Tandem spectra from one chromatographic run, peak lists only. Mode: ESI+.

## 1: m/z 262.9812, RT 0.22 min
(82.997 | 180)
(101.006 | 265)
(101.949 | 50)
(101.968 | 36)
(104.990 | 1000)
(119.017 | 58)
(143.015 | 84)
(143.052 | 542)
(161.027 | 72)
(161.063 | 262)
(162.004 | 68)
(180.974 | 153)
(203.034 | 62)
(203.070 | 173)
(203.108 | 316)
(220.966 | 45)
(221.083 | 34)
(246.129 | 36)

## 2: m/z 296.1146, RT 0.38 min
(96.922 | 389)
(98.918 | 204)
(112.895 | 151)
(114.892 | 1000)
(116.890 | 913)
(136.937 | 107)
(138.938 | 213)
(140.068 | 156)
(149.023 | 235)
(156.041 | 123)
(180.098 | 652)
(184.017 | 89)
(214.835 | 253)
(236.044 | 101)
(236.885 | 101)
(236.992 | 299)
(238.879 | 368)
(279.159 | 120)

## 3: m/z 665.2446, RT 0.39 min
(112.894 | 554)
(114.893 | 292)
(136.939 | 413)
(263.048 | 251)
(292.875 | 1000)
(294.872 | 539)
(300.942 | 397)
(308.846 | 257)
(310.846 | 273)
(316.917 | 337)
(332.890 | 393)
(387.988 | 373)
(469.137 | 336)
(472.855 | 300)
(482.925 | 227)
(485.931 | 304)
(500.892 | 463)
(665.236 | 555)

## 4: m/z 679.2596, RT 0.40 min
(136.939 | 573)
(218.942 | 588)
(220.940 | 296)
(236.915 | 306)
(268.997 | 343)
(292.874 | 466)
(299.136 | 291)
(300.942 | 459)
(302.946 | 314)
(316.919 | 591)
(318.916 | 1000)
(480.933 | 314)
(482.922 | 346)
(498.898 | 513)
(515.010 | 444)
(580.896 | 896)
(581.907 | 568)
(679.251 | 335)

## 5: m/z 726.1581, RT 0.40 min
(112.895 | 166)
(136.940 | 147)
(218.942 | 168)
(268.830 | 269)
(292.874 | 1000)
(300.944 | 290)
(316.919 | 193)
(332.893 | 140)
(448.810 | 463)
(464.784 | 213)
(464.953 | 216)
(472.856 | 204)
(530.810 | 464)
(546.786 | 600)
(546.955 | 209)
(562.927 | 256)
(570.829 | 165)
(628.789 | 438)

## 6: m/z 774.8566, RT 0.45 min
(136.939 | 188)
(218.942 | 273)
(234.916 | 292)
(300.945 | 290)
(316.919 | 1000)
(332.894 | 255)
(382.950 | 37)
(398.922 | 297)
(414.897 | 279)
(480.925 | 298)
(496.898 | 784)
(512.873 | 177)
(578.901 | 605)
(594.874 | 830)
(610.849 | 102)
(676.878 | 431)
(774.855 | 979)

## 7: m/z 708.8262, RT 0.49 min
(136.938 | 363)
(176.874 | 371)
(218.946 | 151)
(234.916 | 653)
(251.032 | 217)
(316.921 | 585)
(332.893 | 795)
(414.892 | 489)
(415.027 | 182)
(453.171 | 1000)
(512.785 | 175)
(512.872 | 962)
(513.017 | 297)
(513.127 | 216)
(610.857 | 955)
(610.994 | 339)
(611.095 | 221)
(708.832 | 333)

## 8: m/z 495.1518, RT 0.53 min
(96.925 | 67)
(136.937 | 108)
(176.873 | 34)
(330.009 | 37)
(330.850 | 37)
(330.954 | 46)
(339.073 | 37)
(352.885 | 105)
(395.140 | 125)
(396.875 | 40)
(396.899 | 71)
(397.137 | 34)
(397.173 | 491)
(413.147 | 828)
(434.889 | 53)
(435.155 | 177)
(437.188 | 365)
(495.149 | 1000)

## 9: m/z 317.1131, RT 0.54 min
(136.939 | 636)
(214.957 | 23)
(218.942 | 267)
(234.917 | 84)
(235.050 | 35)
(281.189 | 32)
(299.200 | 44)
(317.115 | 1000)

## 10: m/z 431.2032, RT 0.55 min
(119.085 | 278)
(129.054 | 43)
(133.064 | 1000)
(135.079 | 121)
(147.064 | 31)
(151.074 | 40)
(279.120 | 142)
(281.141 | 43)
(297.132 | 572)
(349.153 | 31)
(413.213 | 34)
(414.199 | 48)
(415.211 | 251)

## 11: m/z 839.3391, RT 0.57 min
(425.135 | 286)
(453.166 | 1000)
(839.337 | 201)

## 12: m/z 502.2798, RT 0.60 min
(88.077 | 291)
(88.113 | 272)
(119.086 | 169)
(135.080 | 35)
(281.138 | 30)
(415.210 | 254)
(500.678 | 13)
(502.282 | 1000)

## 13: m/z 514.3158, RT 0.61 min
(83.087 | 24)
(100.113 | 289)
(119.086 | 140)
(135.080 | 29)
(281.138 | 26)
(415.210 | 202)
(454.165 | 15)
(512.662 | 11)
(514.315 | 1000)

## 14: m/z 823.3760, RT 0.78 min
(409.174 | 125)
(437.192 | 1000)
(823.376 | 337)

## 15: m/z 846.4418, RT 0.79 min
(119.085 | 147)
(135.080 | 39)
(281.137 | 74)
(415.210 | 1000)
(432.237 | 261)
(846.440 | 109)

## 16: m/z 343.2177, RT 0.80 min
(105.034 | 190)
(129.067 | 33)
(163.074 | 1000)
(173.136 | 38)
(227.177 | 63)
(241.183 | 35)
(251.176 | 42)
(269.153 | 51)
(280.198 | 33)
(294.181 | 34)
(302.142 | 43)
(325.213 | 510)
(325.271 | 69)
(327.007 | 31)
(327.077 | 156)

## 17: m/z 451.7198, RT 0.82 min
(165.031 | 176)
(175.013 | 338)
(176.023 | 68)
(227.052 | 101)
(275.068 | 201)
(276.066 | 95)
(331.127 | 583)
(332.133 | 866)
(351.095 | 72)
(377.089 | 111)
(378.093 | 316)
(387.189 | 104)
(388.195 | 343)
(395.103 | 488)
(396.101 | 1000)
(411.186 | 155)
(433.149 | 120)
(434.157 | 379)

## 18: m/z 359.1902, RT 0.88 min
(105.032 | 115)
(163.074 | 1000)
(191.038 | 30)
(229.051 | 76)
(231.068 | 38)
(257.969 | 40)
(278.217 | 42)
(298.954 | 109)
(323.221 | 68)
(340.092 | 46)
(341.178 | 815)
(342.095 | 46)
(342.316 | 58)
(343.153 | 198)
(359.195 | 786)

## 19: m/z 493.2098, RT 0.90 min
(165.029 | 36)
(175.014 | 68)
(275.070 | 33)
(321.028 | 57)
(331.131 | 283)
(339.039 | 38)
(369.178 | 52)
(377.089 | 150)
(387.193 | 153)
(395.101 | 352)
(433.154 | 266)
(437.148 | 42)
(451.164 | 1000)
(476.297 | 35)
(493.212 | 866)

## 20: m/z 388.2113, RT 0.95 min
(129.054 | 135)
(163.075 | 142)
(175.014 | 250)
(231.077 | 49)
(243.208 | 45)
(259.071 | 103)
(259.189 | 57)
(261.221 | 72)
(315.134 | 707)
(321.239 | 54)
(332.133 | 75)
(339.216 | 45)
(353.267 | 226)
(371.198 | 858)
(371.230 | 72)
(371.279 | 43)
(371.314 | 143)
(388.211 | 1000)

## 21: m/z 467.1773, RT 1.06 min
(119.093 | 31)
(212.165 | 10)
(289.179 | 12)
(337.022 | 51)
(347.146 | 13)
(379.210 | 54)
(406.169 | 28)
(407.158 | 42)
(407.217 | 28)
(407.346 | 14)
(450.156 | 45)
(467.179 | 1000)

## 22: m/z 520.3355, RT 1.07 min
(87.101 | 16)
(88.079 | 18)
(88.112 | 11)
(104.108 | 38)
(105.110 | 18)
(119.085 | 10)
(125.000 | 40)
(184.074 | 160)
(185.077 | 61)
(186.076 | 61)
(217.100 | 11)
(438.194 | 20)
(447.164 | 37)
(447.179 | 10)
(502.327 | 40)
(503.230 | 301)
(503.327 | 11)
(520.328 | 1000)

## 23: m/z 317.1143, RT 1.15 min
(84.087 | 12)
(86.104 | 12)
(98.975 | 40)
(120.089 | 16)
(154.930 | 16)
(183.124 | 30)
(190.164 | 13)
(196.949 | 47)
(236.239 | 29)
(246.230 | 40)
(256.963 | 180)
(264.242 | 46)
(274.973 | 47)
(282.249 | 158)
(299.249 | 16)
(300.224 | 33)
(300.262 | 79)
(317.113 | 1000)

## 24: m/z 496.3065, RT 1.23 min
(83.087 | 52)
(97.073 | 56)
(100.112 | 1000)
(104.108 | 94)
(106.109 | 73)
(119.084 | 85)
(184.071 | 508)
(185.073 | 320)
(186.081 | 136)
(263.124 | 392)
(283.174 | 335)
(397.198 | 733)
(476.320 | 62)
(478.322 | 404)
(479.189 | 218)
(479.388 | 187)

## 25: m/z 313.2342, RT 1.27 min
(91.054 | 931)
(119.086 | 88)
(149.022 | 1000)
(150.026 | 43)
(205.086 | 277)
(277.215 | 44)
(277.255 | 33)
(281.212 | 66)
(295.231 | 56)
(313.235 | 780)

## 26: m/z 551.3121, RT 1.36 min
(104.107 | 117)
(125.001 | 22)
(184.072 | 237)
(319.198 | 45)
(337.268 | 23)
(343.192 | 46)
(361.275 | 24)
(455.184 | 27)
(479.185 | 99)
(492.274 | 115)
(502.324 | 86)
(521.777 | 56)
(526.332 | 23)
(527.329 | 34)
(534.249 | 32)
(534.278 | 35)
(544.330 | 34)
(551.310 | 1000)

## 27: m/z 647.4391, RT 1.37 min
(100.110 | 5)
(104.107 | 141)
(413.188 | 5)
(521.342 | 17)
(645.355 | 11)
(647.436 | 1000)

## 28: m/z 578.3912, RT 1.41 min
(184.072 | 160)
(451.164 | 95)
(502.323 | 83)
(507.240 | 56)
(519.283 | 33)
(520.337 | 1000)
(561.275 | 43)
(578.385 | 189)

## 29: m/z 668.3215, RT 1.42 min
(104.108 | 44)
(184.073 | 12)
(369.211 | 98)
(461.197 | 25)
(489.206 | 12)
(493.198 | 19)
(505.197 | 110)
(549.222 | 110)
(552.273 | 96)
(567.319 | 31)
(592.339 | 21)
(608.301 | 365)
(668.317 | 1000)

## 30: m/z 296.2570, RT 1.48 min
(149.022 | 1000)
(166.007 | 59)
(184.017 | 82)
(205.085 | 180)
(279.158 | 89)
(296.258 | 162)

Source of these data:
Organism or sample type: Ovis aries
Run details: dose: medium; treatment: gestational BPA; material: plasma
Title: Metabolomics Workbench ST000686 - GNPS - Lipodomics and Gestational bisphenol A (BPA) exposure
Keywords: Metabolomics Workbench, ST000686, MS analysis
